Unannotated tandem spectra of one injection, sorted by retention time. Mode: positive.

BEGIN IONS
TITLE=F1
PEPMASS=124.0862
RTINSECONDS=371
123.091 73
124.083 999
END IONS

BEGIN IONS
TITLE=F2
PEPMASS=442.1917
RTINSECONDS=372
133.086 118
189.048 120
195.122 252
327.192 147
363.312 999
364.314 115
365.144 138
391.850 117
401.158 217
403.265 127
419.173 312
419.863 207
420.182 262
423.170 311
437.191 375
438.183 413
440.213 131
442.189 634
END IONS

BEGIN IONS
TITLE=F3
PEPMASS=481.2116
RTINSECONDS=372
222.972 90
224.135 124
243.158 305
252.083 102
260.114 104
287.185 361
331.212 140
347.198 119
349.224 106
357.226 163
374.171 112
391.220 124
401.249 88
419.267 337
428.874 125
438.182 118
465.975 134
481.208 999
END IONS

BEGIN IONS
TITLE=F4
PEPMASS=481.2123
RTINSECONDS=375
207.049 72
214.059 54
225.154 138
241.147 54
243.163 165
259.161 110
261.175 86
269.175 69
279.188 69
287.180 102
287.202 61
331.212 75
357.228 94
375.237 109
401.256 165
419.276 113
420.266 89
481.215 999
END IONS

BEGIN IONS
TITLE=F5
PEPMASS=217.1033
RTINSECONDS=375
123.438 15
135.931 88
204.632 86
217.103 999
END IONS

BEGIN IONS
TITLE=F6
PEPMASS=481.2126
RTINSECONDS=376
191.136 88
212.922 81
225.155 90
259.154 88
261.179 267
269.177 114
287.188 230
288.195 91
331.210 165
357.224 85
375.236 211
401.254 127
402.270 104
419.266 195
420.266 95
430.856 86
438.835 92
481.216 999
END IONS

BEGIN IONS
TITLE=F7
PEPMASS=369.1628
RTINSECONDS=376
111.122 147
116.107 195
231.052 103
253.892 168
263.073 106
277.108 174
283.261 999
283.298 109
284.254 120
297.906 130
328.883 136
333.158 120
338.893 156
345.207 183
351.022 156
353.178 117
367.361 261
369.164 677
END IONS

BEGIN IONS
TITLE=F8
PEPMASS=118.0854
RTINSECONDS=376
82.015 111
118.086 999
END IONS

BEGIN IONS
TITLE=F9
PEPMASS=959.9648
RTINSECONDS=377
388.241 69
415.243 81
417.163 68
466.791 96
533.710 116
577.317 71
603.197 74
624.716 91
653.231 68
665.720 81
677.926 79
686.265 75
732.511 112
769.965 80
799.960 71
925.410 107
945.908 69
959.970 999
END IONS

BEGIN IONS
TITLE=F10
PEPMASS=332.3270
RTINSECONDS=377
91.054 252
92.055 116
95.013 131
118.047 112
131.088 94
233.156 71
240.271 299
249.074 88
275.159 111
290.904 70
295.186 87
309.139 64
311.002 88
327.892 86
332.332 999
END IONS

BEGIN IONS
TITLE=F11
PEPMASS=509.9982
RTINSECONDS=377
161.117 137
168.981 155
227.199 181
256.234 147
331.911 144
360.874 152
385.295 146
389.272 142
429.316 999
429.360 134
430.319 639
498.487 267
498.514 190
498.993 137
506.794 164
507.496 313
507.669 146
508.325 130
END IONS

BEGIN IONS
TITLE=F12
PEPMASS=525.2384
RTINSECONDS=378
189.044 52
193.106 48
225.152 42
227.129 45
227.204 180
292.911 77
314.207 63
331.217 101
335.210 44
385.137 44
401.256 92
407.843 46
419.282 67
445.281 361
446.288 107
460.327 45
461.836 45
525.238 999
END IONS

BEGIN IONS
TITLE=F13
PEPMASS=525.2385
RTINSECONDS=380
82.076 51
190.046 48
206.144 89
233.065 81
235.073 47
243.160 100
257.196 50
277.085 46
357.868 47
375.226 46
393.274 50
401.221 92
419.262 55
443.259 49
445.290 199
470.158 60
498.497 84
525.239 999
END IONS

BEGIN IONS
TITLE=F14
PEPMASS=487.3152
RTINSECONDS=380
115.073 86
136.005 132
187.145 101
191.182 104
220.931 89
247.875 106
257.244 101
292.345 91
311.913 89
377.214 103
399.350 99
400.964 93
407.332 488
408.343 107
415.233 101
428.851 90
436.244 89
487.320 999
END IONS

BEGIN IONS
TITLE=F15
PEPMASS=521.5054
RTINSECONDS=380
93.069 218
95.008 228
159.115 240
173.988 253
242.277 230
290.895 245
305.197 223
379.181 300
395.955 243
399.825 226
424.482 216
472.972 233
491.418 230
498.493 399
498.989 312
507.500 999
507.986 360
518.375 364
END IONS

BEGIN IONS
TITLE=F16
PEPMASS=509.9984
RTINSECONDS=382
85.067 283
89.063 351
111.141 347
147.103 308
261.937 251
289.158 251
311.898 450
339.175 266
341.155 262
342.916 255
351.375 312
363.388 322
386.988 290
431.948 244
451.974 273
468.177 308
498.517 259
507.493 999
END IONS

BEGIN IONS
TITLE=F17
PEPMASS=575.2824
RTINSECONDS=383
109.101 113
245.954 101
319.928 100
330.384 78
351.197 76
367.217 92
371.821 106
397.909 74
408.860 80
470.347 97
476.185 78
490.144 110
495.387 150
498.279 71
500.795 82
534.009 72
537.832 84
575.285 999
END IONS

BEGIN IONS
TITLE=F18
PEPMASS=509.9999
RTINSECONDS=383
95.083 259
169.051 193
312.187 249
316.250 282
330.965 244
334.120 191
366.165 262
410.968 193
421.283 178
424.480 193
489.814 183
498.493 254
502.435 234
504.388 343
507.329 290
507.460 259
507.502 999
507.998 460
END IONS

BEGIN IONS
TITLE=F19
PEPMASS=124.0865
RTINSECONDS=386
123.091 288
124.041 207
124.086 999
124.417 81
END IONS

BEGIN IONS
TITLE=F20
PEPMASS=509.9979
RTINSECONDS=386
221.958 193
238.944 160
279.155 186
337.167 177
356.182 199
357.286 193
367.823 188
395.488 197
421.224 188
433.201 184
438.997 171
442.479 278
491.266 173
498.486 289
507.273 197
507.323 232
507.363 177
507.509 999
END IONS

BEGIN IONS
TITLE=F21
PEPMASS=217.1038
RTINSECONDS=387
134.940 159
149.006 168
167.026 107
200.928 140
206.231 166
217.104 999
END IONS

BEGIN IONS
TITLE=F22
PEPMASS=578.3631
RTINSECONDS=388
89.062 96
90.062 84
113.123 84
131.072 83
133.091 81
161.118 85
197.154 88
309.988 77
371.313 100
390.358 90
458.277 97
463.253 95
539.041 98
575.360 126
575.418 83
575.876 267
576.382 142
578.364 999
END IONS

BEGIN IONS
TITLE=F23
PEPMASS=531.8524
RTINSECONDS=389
89.063 523
99.116 545
107.068 207
133.085 847
144.079 209
177.111 999
283.266 306
338.243 253
350.168 237
354.967 213
389.239 257
395.994 205
447.339 205
471.354 213
507.495 233
521.355 241
523.337 209
523.866 290
END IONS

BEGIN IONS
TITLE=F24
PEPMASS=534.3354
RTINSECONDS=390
89.059 121
133.086 126
177.110 65
180.179 88
221.134 77
223.146 113
253.220 80
254.137 109
262.919 113
295.145 105
383.856 67
431.523 96
498.492 84
499.509 81
524.334 79
531.817 133
532.259 73
534.337 999
END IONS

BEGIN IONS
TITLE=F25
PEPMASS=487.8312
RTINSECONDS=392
85.098 645
89.059 676
93.866 540
99.116 559
135.100 999
264.921 596
265.030 602
269.920 515
294.705 658
395.227 825
398.344 577
405.143 602
415.976 633
421.773 596
427.296 682
450.988 589
479.313 552
479.808 956
END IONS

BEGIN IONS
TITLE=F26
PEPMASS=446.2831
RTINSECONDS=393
134.994 68
161.028 128
210.115 84
231.143 72
240.150 102
279.037 65
289.884 74
291.681 70
303.165 124
331.172 83
358.724 70
424.294 228
424.791 203
434.298 95
443.264 97
443.778 128
444.280 143
446.281 999
END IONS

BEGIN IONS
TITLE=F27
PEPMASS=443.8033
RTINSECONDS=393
146.022 225
182.036 215
191.037 225
195.025 215
202.106 219
222.139 666
224.112 231
282.166 260
303.171 445
303.671 355
312.167 341
420.726 266
424.294 999
424.796 456
425.297 492
426.294 204
432.816 221
433.304 449
END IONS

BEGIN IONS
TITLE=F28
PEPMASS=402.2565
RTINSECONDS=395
85.028 117
127.036 160
145.045 211
184.098 151
207.054 163
262.988 119
347.010 144
355.181 35
357.239 166
399.754 166
400.246 201
402.258 999
END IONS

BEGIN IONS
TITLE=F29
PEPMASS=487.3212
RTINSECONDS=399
155.103 29
169.084 26
177.110 29
178.111 29
187.087 58
239.222 33
263.921 26
325.186 31
326.941 31
336.157 30
340.846 34
357.789 40
360.033 36
372.204 33
388.474 46
396.803 27
429.314 62
487.322 999
END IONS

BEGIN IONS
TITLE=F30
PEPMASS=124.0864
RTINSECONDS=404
107.061 125
124.087 999
END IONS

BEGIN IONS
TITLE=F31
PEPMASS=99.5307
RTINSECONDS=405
79.018 705
81.032 374
88.024 999
97.027 303
END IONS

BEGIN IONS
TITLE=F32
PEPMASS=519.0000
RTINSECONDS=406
97.102 478
122.066 438
134.091 464
177.113 456
199.090 539
319.934 390
333.190 517
360.210 438
431.337 600
481.068 403
498.487 762
504.308 500
507.495 872
514.837 526
516.298 495
516.825 539
517.373 999
518.993 412
END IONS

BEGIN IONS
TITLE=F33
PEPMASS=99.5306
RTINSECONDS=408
88.020 362
97.027 999
END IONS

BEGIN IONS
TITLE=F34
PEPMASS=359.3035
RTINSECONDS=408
107.085 160
109.104 224
117.052 173
124.123 182
133.106 226
149.131 467
175.150 339
189.160 235
228.252 607
231.212 164
253.086 164
262.925 210
291.251 197
292.895 221
299.273 385
316.301 228
321.024 179
359.299 999
END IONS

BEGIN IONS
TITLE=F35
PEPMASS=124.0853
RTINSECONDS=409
82.064 126
83.059 108
106.958 108
107.123 80
124.086 999
END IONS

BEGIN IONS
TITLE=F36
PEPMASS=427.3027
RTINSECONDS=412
121.097 80
188.140 77
239.029 94
260.978 46
293.174 68
323.304 95
331.213 43
337.213 33
357.885 77
359.869 64
373.228 63
381.350 52
391.856 48
404.345 45
417.084 73
424.306 34
425.293 167
427.302 999
END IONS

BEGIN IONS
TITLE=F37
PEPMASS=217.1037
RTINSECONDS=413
157.087 110
167.023 123
175.964 144
176.973 100
187.118 176
195.069 110
195.158 51
217.104 999
END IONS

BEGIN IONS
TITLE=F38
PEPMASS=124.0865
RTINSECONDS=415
123.093 128
124.088 999
124.159 28
END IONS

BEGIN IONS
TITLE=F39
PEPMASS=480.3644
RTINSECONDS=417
147.102 136
163.095 134
177.108 143
180.996 139
251.173 164
258.130 143
267.996 159
281.904 157
291.840 130
345.827 125
383.208 125
390.386 123
416.218 245
439.484 157
450.108 173
459.284 145
463.267 171
480.366 999
END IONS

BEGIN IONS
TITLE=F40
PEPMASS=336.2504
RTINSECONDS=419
137.057 190
289.164 42
294.209 93
336.249 999
END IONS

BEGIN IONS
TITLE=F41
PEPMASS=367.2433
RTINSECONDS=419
173.013 107
181.116 163
227.058 115
238.131 48
245.064 46
255.085 104
289.186 109
289.886 198
294.278 148
320.100 109
322.197 139
341.129 115
341.885 189
350.269 54
350.886 146
365.274 161
365.329 196
367.242 999
END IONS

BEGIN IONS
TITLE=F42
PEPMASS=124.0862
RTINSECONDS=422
79.021 212
124.087 999
END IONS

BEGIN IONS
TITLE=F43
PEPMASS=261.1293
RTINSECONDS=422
199.022 83
211.049 140
226.779 69
234.045 85
237.905 68
261.130 999
END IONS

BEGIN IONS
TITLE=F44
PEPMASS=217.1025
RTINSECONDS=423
165.113 249
217.106 999
END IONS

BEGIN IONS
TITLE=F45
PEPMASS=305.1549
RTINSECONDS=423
156.992 68
289.248 102
305.155 999
END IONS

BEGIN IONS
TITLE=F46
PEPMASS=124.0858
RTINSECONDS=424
123.089 339
124.087 999
END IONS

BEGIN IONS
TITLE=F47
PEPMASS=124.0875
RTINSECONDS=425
123.102 96
124.087 999
END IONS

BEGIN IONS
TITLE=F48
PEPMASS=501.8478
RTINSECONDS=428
89.065 999
133.084 496
207.065 578
233.065 354
243.124 571
285.275 653
312.298 455
340.030 292
386.943 591
408.909 299
409.177 306
415.232 347
421.228 306
443.370 387
451.496 720
461.245 367
471.319 367
485.177 618
END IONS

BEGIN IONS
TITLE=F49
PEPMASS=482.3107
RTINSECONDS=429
89.062 84
90.086 28
125.124 64
148.020 37
177.110 40
299.069 76
378.755 61
379.098 31
439.297 61
446.364 48
451.312 67
463.717 30
464.266 67
471.322 87
471.843 87
480.314 55
480.372 61
482.313 999
END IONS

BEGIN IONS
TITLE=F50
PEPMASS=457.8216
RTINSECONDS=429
89.060 565
133.088 729
166.091 327
177.112 373
188.107 409
210.113 366
233.031 324
251.082 377
277.093 583
277.129 352
286.209 590
308.219 398
330.238 348
351.200 854
419.238 551
435.275 434
438.271 334
455.336 999
END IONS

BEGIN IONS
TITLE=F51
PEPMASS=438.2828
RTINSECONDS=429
89.058 76
133.085 119
179.111 70
188.106 141
193.939 112
252.170 71
277.094 98
374.796 82
383.823 92
398.851 99
401.259 63
417.202 61
423.228 64
427.305 69
435.776 189
436.279 206
436.767 84
438.286 999
END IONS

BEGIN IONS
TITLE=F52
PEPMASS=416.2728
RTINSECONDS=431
162.072 151
177.102 128
185.101 154
223.097 111
238.870 125
286.213 161
320.901 129
328.202 154
331.219 329
349.223 123
375.063 135
393.275 141
394.221 103
399.252 163
410.224 140
413.770 132
414.149 115
416.270 999
END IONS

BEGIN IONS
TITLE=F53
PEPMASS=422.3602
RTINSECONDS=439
95.089 56
112.110 134
123.111 56
141.090 56
147.104 45
167.079 73
170.154 60
199.152 45
268.192 80
306.238 61
343.162 39
376.361 328
377.362 128
400.247 53
401.225 56
402.198 77
408.691 71
422.363 999
END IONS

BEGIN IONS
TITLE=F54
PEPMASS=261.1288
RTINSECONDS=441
85.097 113
131.001 86
163.959 52
173.128 101
196.950 113
212.921 81
216.111 86
218.898 87
255.101 109
259.117 99
261.129 999
END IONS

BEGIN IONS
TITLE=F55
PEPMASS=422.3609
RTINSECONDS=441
95.084 148
109.101 272
112.112 165
219.220 145
232.822 227
239.121 173
250.213 158
264.892 120
265.249 225
271.271 135
289.239 133
347.350 214
358.183 130
358.883 73
360.842 130
377.348 163
418.845 137
422.361 999
END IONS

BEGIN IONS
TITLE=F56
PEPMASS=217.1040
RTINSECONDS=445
169.279 25
194.465 20
202.094 138
217.104 999
END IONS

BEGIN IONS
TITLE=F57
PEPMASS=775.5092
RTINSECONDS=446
133.082 51
186.072 61
269.187 49
276.153 76
284.266 64
311.288 52
312.303 47
340.319 61
393.099 79
481.244 47
493.278 44
582.345 59
612.824 48
661.361 57
690.328 77
729.077 50
771.730 71
775.515 999
END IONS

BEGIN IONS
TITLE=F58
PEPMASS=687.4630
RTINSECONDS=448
95.084 62
133.093 77
266.882 60
283.268 98
310.278 60
311.329 65
350.808 75
351.251 89
377.226 70
419.238 54
480.749 70
485.282 88
491.331 113
547.395 49
651.481 46
668.151 47
682.789 75
687.466 999
END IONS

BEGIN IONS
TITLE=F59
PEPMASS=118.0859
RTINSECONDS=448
118.033 216
118.086 999
118.106 142
118.142 54
END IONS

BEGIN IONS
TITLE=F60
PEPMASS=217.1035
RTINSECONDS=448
207.113 285
217.104 999
END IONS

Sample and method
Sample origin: Homo sapiens
Acquired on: maXis
Preparation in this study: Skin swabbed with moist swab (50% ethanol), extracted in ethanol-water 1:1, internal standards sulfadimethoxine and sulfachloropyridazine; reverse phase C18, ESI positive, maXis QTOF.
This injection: extract: ethanol-water 1:1; clinical group: healthy; method: C18 reverse phase, ESI positive, maXis; material: facial skin swab
Dataset: Shiseido skin samples
MassIVE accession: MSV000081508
